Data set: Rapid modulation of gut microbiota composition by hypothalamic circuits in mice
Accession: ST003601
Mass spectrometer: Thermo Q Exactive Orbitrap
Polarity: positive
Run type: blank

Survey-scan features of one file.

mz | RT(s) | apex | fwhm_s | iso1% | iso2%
152.118 | 1323 | 2.2e4 | 32 | - | -
173.043 | 1323 | 2.2e4 | 39 | - | -
164.967 | 1323 | 2.2e4 | 26 | - | -
164.921 | 1323 | 2.2e4 | 64 | - | -
142.061 | 1323 | 2.1e4 | 38 | - | -
441.340 | 1323 | 2.1e4 | 19 | - | -
75.063 | 1323 | 2.0e4 | 54 | - | -
184.108 | 1323 | 1.8e4 | 29 | - | -
94.126 | 1323 | 1.8e4 | 54 | - | -
202.123 | 1323 | 1.7e4 | 45 | - | -
212.139 | 1323 | 1.7e4 | 45 | - | -
146.096 | 1323 | 1.7e4 | 26 | - | -
148.935 | 1323 | 1.6e4 | 74 | - | -
236.907 | 1326 | 2.2e4 | 99 | - | -
83.057 | 1329 | 3.1e5 | 16 | - | -
635.543 | 1333 | 3.2e4 | 587 | - | -
95.057 | 1333 | 2.5e4 | 51 | - | -
216.007 | 1333 | 1.9e4 | 45 | - | -
393.297 | 1333 | 1.9e4 | 61 | - | -
72.081 | 1336 | 3.0e5 | 26 | - | -
142.939 | 1336 | 3.5e4 | 157 | - | -
191.928 | 1336 | 2.8e4 | 215 | - | -
182.092 | 1336 | 2.4e4 | 286 | - | -
185.128 | 1336 | 1.8e4 | 26 | - | -
134.966 | 1339 | 2.5e4 | 196 | - | -
202.144 | 1339 | 2.4e4 | 74 | - | -
196.004 | 1339 | 2.1e4 | 80 | - | -
163.133 | 1339 | 2.0e4 | 61 | - | -
174.124 | 1339 | 1.9e4 | 54 | - | -
312.931 | 1342 | 2.0e4 | 16 | - | -
132.077 | 1345 | 5.1e5 | 13 | - | -
197.001 | 1345 | 4.8e5 | 594 | - | -
199.001 | 1345 | 1.8e5 | 13 | - | -
162.112 | 1345 | 1.7e5 | 16 | - | -
226.012 | 1345 | 1.7e5 | 13 | - | -
110.020 | 1345 | 1.1e5 | 13 | - | -
200.997 | 1345 | 8.7e4 | 13 | - | -
160.133 | 1345 | 8.3e4 | 22 | - | -
228.008 | 1345 | 7.3e4 | 13 | - | -
90.094 | 1349 | 4.0e4 | 26 | - | -
243.941 | 1349 | 2.8e4 | 254 | - | -
174.113 | 1349 | 2.4e4 | 42 | - | -
182.139 | 1349 | 2.3e4 | 71 | - | -
206.154 | 1349 | 2.0e4 | 70 | - | -
391.284 | 1349 | 1.5e4 | 19 | - | -
396.310 | 1355 | 3.2e4 | 559 | - | -
232.912 | 1355 | 2.8e4 | 128 | - | -
257.934 | 1355 | 2.5e4 | 170 | - | -
195.005 | 1355 | 2.5e4 | 125 | - | -
124.039 | 1355 | 2.1e4 | 58 | - | -
85.076 | 1355 | 2.1e4 | 19 | - | -
195.113 | 1355 | 1.9e4 | 22 | - | -
128.143 | 1355 | 1.8e4 | 148 | - | -
139.095 | 1355 | 1.8e4 | 19 | - | -
159.124 | 1355 | 1.6e4 | 42 | - | -
118.066 | 1358 | 3.0e5 | 13 | - | -
121.065 | 1358 | 2.2e5 | 13 | - | -
177.102 | 1358 | 7.5e4 | 22 | - | -
144.081 | 1358 | 6.3e4 | 16 | - | -
149.074 | 1358 | 3.7e4 | 87 | - | -
147.115 | 1358 | 3.5e4 | 58 | - | -
102.034 | 1358 | 2.9e4 | 54 | - | -
129.092 | 1358 | 2.7e4 | 42 | - | -
211.108 | 1358 | 2.7e4 | 70 | - | -
111.044 | 1358 | 2.7e4 | 157 | - | -
208.133 | 1358 | 2.6e4 | 26 | - | -
227.139 | 1358 | 2.6e4 | 35 | - | -
204.087 | 1358 | 2.1e4 | 26 | - | -
168.113 | 1358 | 1.9e4 | 48 | - | -
230.186 | 1358 | 1.8e4 | 29 | - | -
196.108 | 1358 | 1.6e4 | 55 | - | -
79.990 | 1361 | 5.1e5 | 122 | - | -
114.062 | 1361 | 9.4e4 | 77 | - | -
142.948 | 1361 | 6.1e4 | 234 | - | -
132.003 | 1361 | 3.6e4 | 257 | - | -
476.306 | 1361 | 2.8e4 | 83 | - | -
150.091 | 1361 | 2.7e4 | 402 | - | -
252.900 | 1361 | 2.5e4 | 71 | - | -
388.342 | 1361 | 1.9e4 | 38 | - | -
301.885 | 1361 | 1.9e4 | 61 | - | -
233.971 | 1361 | 1.7e4 | 29 | - | -
138.103 | 1361 | 1.4e4 | 26 | - | -
83.040 | 1365 | 1.0e5 | 106 | - | -
135.092 | 1365 | 2.5e4 | 16 | - | -
158.081 | 1365 | 2.3e4 | 103 | - | -
105.039 | 1365 | 1.8e4 | 26 | - | -
148.935 | 1371 | 2.3e4 | 80 | - | -
156.113 | 1371 | 2.0e4 | 119 | - | -
74.060 | 1374 | 5.2e5 | 154 | - | -
141.113 | 1374 | 5.2e5 | 77 | - | -
175.954 | 1374 | 8.3e4 | 279 | - | -
362.899 | 1374 | 3.6e4 | 109 | - | -
231.170 | 1374 | 3.3e4 | 58 | - | -
183.965 | 1374 | 2.8e4 | 189 | - | -
125.939 | 1374 | 2.7e4 | 125 | - | -
134.118 | 1374 | 2.3e4 | 42 | - | -
113.107 | 1374 | 2.2e4 | 38 | - | -
152.059 | 1374 | 2.0e4 | 45 | - | -
373.314 | 1374 | 1.7e4 | 48 | - | -
72.081 | 1377 | 3.1e5 | 90 | - | -
62.060 | 1377 | 2.7e5 | 190 | - | -
217.155 | 1377 | 3.6e4 | 42 | - | -
91.058 | 1381 | 2.5e5 | 16 | 14 | 9
138.116 | 1381 | 2.6e4 | 54 | - | -
209.138 | 1381 | 2.1e4 | 35 | - | -
152.054 | 1381 | 1.6e4 | 38 | - | -
135.003 | 1384 | 8.3e4 | 189 | - | -
183.897 | 1384 | 1.9e4 | 16 | - | -
85.076 | 1384 | 1.9e4 | 38 | - | -
244.998 | 1384 | 1.4e4 | 29 | - | -
158.964 | 1387 | 8.0e4 | 254 | - | -
172.152 | 1387 | 3.7e4 | 578 | - | -
227.925 | 1387 | 3.2e4 | 180 | - | -
123.971 | 1387 | 2.8e4 | 147 | - | -
206.055 | 1387 | 2.5e4 | 141 | - | -
118.123 | 1387 | 2.4e4 | 22 | - | -
222.954 | 1387 | 2.1e4 | 48 | - | -
83.058 | 1390 | 2.9e5 | 58 | - | -
335.880 | 1390 | 2.4e4 | 48 | - | -
139.055 | 1390 | 1.6e4 | 38 | - | -
124.089 | 1390 | 1.5e4 | 22 | - | -
84.066 | 1397 | 3.6e4 | 13 | - | -
94.062 | 1400 | 1.9e5 | 45 | - | -
81.042 | 1400 | 8.4e4 | 67 | - | -
110.027 | 1400 | 2.5e4 | 83 | - | -
260.932 | 1400 | 2.2e4 | 103 | - | -
216.159 | 1400 | 1.8e4 | 35 | - | -
131.043 | 1400 | 1.7e4 | 19 | - | -
164.921 | 1403 | 2.6e4 | 35 | - | -
204.087 | 1403 | 2.5e4 | 51 | - | -
118.090 | 1406 | 1.6e4 | 22 | - | -
115.073 | 1409 | 1.6e4 | 32 | - | -
132.077 | 1413 | 2.1e5 | 13 | - | -
96.057 | 1413 | 3.9e4 | 42 | - | -
212.103 | 1413 | 2.1e4 | 35 | - | -
353.268 | 1413 | 1.5e4 | 26 | - | -
123.100 | 1416 | 4.0e4 | 58 | - | -
208.133 | 1416 | 2.3e4 | 45 | - | -
121.084 | 1416 | 2.3e4 | 26 | - | -
240.096 | 1416 | 2.0e4 | 38 | - | -
93.065 | 1416 | 1.9e4 | 22 | - | -
115.050 | 1416 | 1.8e4 | 35 | - | -
217.979 | 1422 | 3.0e4 | 116 | - | -
393.297 | 1422 | 2.7e4 | 71 | - | -
163.133 | 1422 | 2.6e4 | 90 | - | -
85.061 | 1422 | 2.5e4 | 356 | - | -
639.574 | 1422 | 2.2e4 | 87 | - | -
136.112 | 1422 | 1.9e4 | 77 | - | -
149.997 | 1422 | 1.6e4 | 22 | - | -
118.066 | 1426 | 2.5e5 | 16 | - | -
114.063 | 1426 | 8.4e4 | 106 | - | -
181.014 | 1426 | 8.0e4 | 87 | - | -
200.997 | 1426 | 7.5e4 | 58 | - | -
203.971 | 1426 | 5.6e4 | 90 | - | -
211.946 | 1426 | 3.1e4 | 64 | - | -
172.097 | 1426 | 3.0e4 | 235 | - | -
129.092 | 1426 | 3.0e4 | 42 | - | -
160.097 | 1426 | 2.9e4 | 106 | - | -
139.095 | 1426 | 2.7e4 | 61 | - | -
224.128 | 1426 | 2.6e4 | 71 | - | -
174.957 | 1426 | 2.6e4 | 39 | - | -
138.043 | 1426 | 2.2e4 | 84 | - | -
134.118 | 1426 | 2.0e4 | 90 | - | -
121.069 | 1426 | 2.0e4 | 58 | - | -
241.155 | 1426 | 1.6e4 | 29 | - | -
61.040 | 1429 | 2.2e5 | 376 | - | -
114.069 | 1429 | 1.2e5 | 22 | - | -
114.071 | 1429 | 6.8e4 | 90 | - | -
141.983 | 1429 | 6.5e4 | 81 | - | -
228.007 | 1429 | 6.4e4 | 71 | - | -
215.984 | 1429 | 5.0e4 | 61 | - | -
183.010 | 1429 | 3.9e4 | 71 | - | -
244.998 | 1429 | 3.8e4 | 71 | - | -
114.073 | 1429 | 3.1e4 | 90 | - | -
131.533 | 1429 | 2.6e4 | 29 | - | -
188.978 | 1429 | 2.2e4 | 32 | - | -
143.958 | 1429 | 2.2e4 | 42 | - | -
206.154 | 1429 | 2.1e4 | 142 | - | -
132.987 | 1429 | 2.0e4 | 93 | - | -
186.149 | 1429 | 1.9e4 | 16 | - | -
186.124 | 1429 | 1.5e4 | 29 | - | -
141.113 | 1432 | 4.6e5 | 19 | - | -
184.986 | 1432 | 4.3e5 | 61 | 6 | 40
199.001 | 1432 | 1.9e5 | 58 | - | -
139.988 | 1432 | 1.8e5 | 90 | - | -
226.012 | 1432 | 1.7e5 | 71 | - | -
201.976 | 1432 | 1.6e5 | 90 | - | -
243.002 | 1432 | 8.3e4 | 81 | - | -
174.112 | 1432 | 2.5e4 | 38 | - | -
182.022 | 1432 | 1.9e4 | 64 | - | -
180.138 | 1432 | 1.8e4 | 42 | - | -
225.123 | 1432 | 1.7e4 | 39 | - | -
113.107 | 1432 | 1.6e4 | 32 | - | -
183.113 | 1432 | 1.6e4 | 19 | - | -
82.048 | 1435 | 4.7e5 | 26 | - | -
114.062 | 1448 | 9.4e4 | 238 | - | -
110.060 | 1448 | 8.6e4 | 235 | - | -
251.185 | 1448 | 2.5e4 | 61 | - | -
202.107 | 1448 | 1.7e4 | 23 | - | -
164.967 | 1451 | 2.4e4 | 16 | - | -
